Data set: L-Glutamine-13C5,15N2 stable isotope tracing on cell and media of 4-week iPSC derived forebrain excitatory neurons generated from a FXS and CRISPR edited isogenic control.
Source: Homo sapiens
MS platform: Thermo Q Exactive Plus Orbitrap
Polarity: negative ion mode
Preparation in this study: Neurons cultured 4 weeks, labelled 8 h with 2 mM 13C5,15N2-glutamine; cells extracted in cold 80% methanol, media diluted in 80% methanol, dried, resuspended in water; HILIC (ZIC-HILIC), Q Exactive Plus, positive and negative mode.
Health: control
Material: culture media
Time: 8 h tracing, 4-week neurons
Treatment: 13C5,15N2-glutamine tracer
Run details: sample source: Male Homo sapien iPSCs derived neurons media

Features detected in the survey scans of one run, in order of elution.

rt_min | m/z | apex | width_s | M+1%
5.56 | 104.024 | 7.5e5 | 8 | -
5.56 | 118.004 | 6.8e5 | 7 | -
5.56 | 84.019 | 4.5e5 | 6 | -
5.56 | 237.068 | 3.9e5 | 16 | -
5.56 | 92.013 | 3.2e5 | 14 | -
5.56 | 236.971 | 2.8e5 | 7 | -
5.56 | 208.062 | 2.5e5 | 11 | -
5.56 | 174.030 | 2.4e5 | 8 | -
5.56 | 132.029 | 2.4e5 | 6 | -
5.56 | 99.055 | 2.3e5 | 8 | -
5.56 | 72.008 | 2.3e5 | 23 | -
5.56 | 154.025 | 2.3e5 | 13 | -
5.56 | 84.044 | 2.2e5 | 16 | -
5.56 | 181.072 | 2.1e5 | 6 | -
5.56 | 148.014 | 2.0e5 | 10 | -
5.56 | 167.045 | 2.0e5 | 28 | -
5.56 | 130.050 | 1.9e5 | 48 | -
5.56 | 241.092 | 1.8e5 | 4 | -
5.56 | 245.116 | 1.8e5 | 11 | -
5.56 | 96.019 | 1.8e5 | 6 | -
5.58 | 131.083 | 6.5e5 | 34 | -
5.61 | 121.028 | 4.4e5 | 7 | -
5.63 | 119.048 | 4.0e5 | 20 | -
5.63 | 79.954 | 2.7e5 | 24 | -
5.63 | 247.095 | 1.4e5 | 3 | -
5.65 | 414.101 | 1.5e5 | 10 | -
5.68 | 80.964 | 1.0e6 | 126 | -
5.68 | 499.167 | 1.4e5 | 16 | 20
5.70 | 159.030 | 1.1e6 | 18 | -
5.70 | 148.043 | 1.0e6 | 17 | -
5.70 | 226.073 | 6.8e5 | 11 | -
5.70 | 230.068 | 5.2e5 | 5 | -
5.70 | 227.068 | 3.7e5 | 11 | -
5.70 | 164.065 | 3.7e5 | 20 | -
5.70 | 498.176 | 3.4e5 | 17 | -
5.70 | 141.020 | 3.4e5 | 4 | -
5.70 | 253.121 | 3.2e5 | 5 | -
5.70 | 270.111 | 3.2e5 | 4 | -
5.70 | 186.067 | 3.2e5 | 18 | -
5.70 | 278.116 | 3.1e5 | 4 | -
5.70 | 215.057 | 3.0e5 | 13 | -
5.70 | 215.105 | 3.0e5 | 7 | -
5.70 | 171.030 | 2.9e5 | 10 | -
5.70 | 429.119 | 2.9e5 | 10 | -
5.70 | 221.068 | 2.7e5 | 4 | -
5.70 | 199.081 | 2.6e5 | 9 | -
5.70 | 168.077 | 2.6e5 | 23 | -
5.70 | 217.109 | 2.5e5 | 9 | -
5.70 | 250.085 | 2.5e5 | 11 | -
5.70 | 208.062 | 2.4e5 | 9 | -
5.70 | 179.093 | 2.4e5 | 24 | -
5.70 | 134.059 | 2.3e5 | 6 | -
5.70 | 122.054 | 2.3e5 | 16 | -
5.70 | 175.025 | 2.3e5 | 6 | -
5.70 | 144.043 | 2.3e5 | 4 | -
5.70 | 204.077 | 2.3e5 | 4 | -
5.70 | 127.014 | 2.3e5 | 13 | -
5.70 | 201.041 | 2.3e5 | 9 | -
5.70 | 192.041 | 2.2e5 | 14 | -
5.70 | 145.059 | 2.2e5 | 23 | -
5.70 | 173.065 | 2.1e5 | 9 | -
5.70 | 198.041 | 2.1e5 | 10 | -
5.70 | 207.052 | 2.1e5 | 13 | -
5.70 | 252.089 | 2.1e5 | 20 | -
5.70 | 132.033 | 2.0e5 | 13 | -
5.70 | 175.098 | 2.0e5 | 13 | -
5.70 | 224.057 | 2.0e5 | 5 | -
5.70 | 147.075 | 1.9e5 | 14 | -
5.70 | 205.109 | 1.9e5 | 11 | -
5.70 | 203.068 | 1.9e5 | 9 | -
5.70 | 163.025 | 1.8e5 | 6 | -
5.70 | 292.132 | 1.7e5 | 4 | -
5.70 | 91.039 | 1.7e5 | 7 | -
5.70 | 165.030 | 1.6e5 | 6 | -
5.70 | 291.111 | 1.6e5 | 4 | -
5.70 | 223.083 | 1.6e5 | 4 | -
5.70 | 174.049 | 1.6e5 | 10 | -
5.70 | 305.127 | 1.6e5 | 9 | -
5.70 | 292.096 | 1.6e5 | 4 | -
5.70 | 228.052 | 1.6e5 | 4 | -
5.70 | 195.052 | 1.5e5 | 6 | -
5.70 | 258.111 | 1.5e5 | 4 | -
5.70 | 300.122 | 1.5e5 | 4 | -
5.70 | 157.086 | 1.5e5 | 9 | -
5.70 | 310.106 | 1.5e5 | 4 | -
5.70 | 246.063 | 1.5e5 | 4 | -
5.70 | 261.111 | 1.4e5 | 10 | -
5.70 | 235.083 | 1.4e5 | 4 | -
5.70 | 274.095 | 1.4e5 | 4 | -
5.70 | 148.087 | 1.4e5 | 8 | -
5.73 | 106.980 | 2.8e5 | 38 | -
5.73 | 238.090 | 2.0e5 | 4 | -
5.73 | 96.976 | 1.9e5 | 21 | -
5.73 | 128.932 | 1.8e5 | 26 | -
5.75 | 176.002 | 9.7e5 | 16 | -
5.75 | 150.043 | 2.5e5 | 16 | -
5.75 | 154.057 | 2.1e5 | 16 | -
5.77 | 124.990 | 8.8e5 | 14 | -
5.77 | 489.035 | 1.8e5 | 8 | 22
5.77 | 299.066 | 1.7e5 | 13 | -
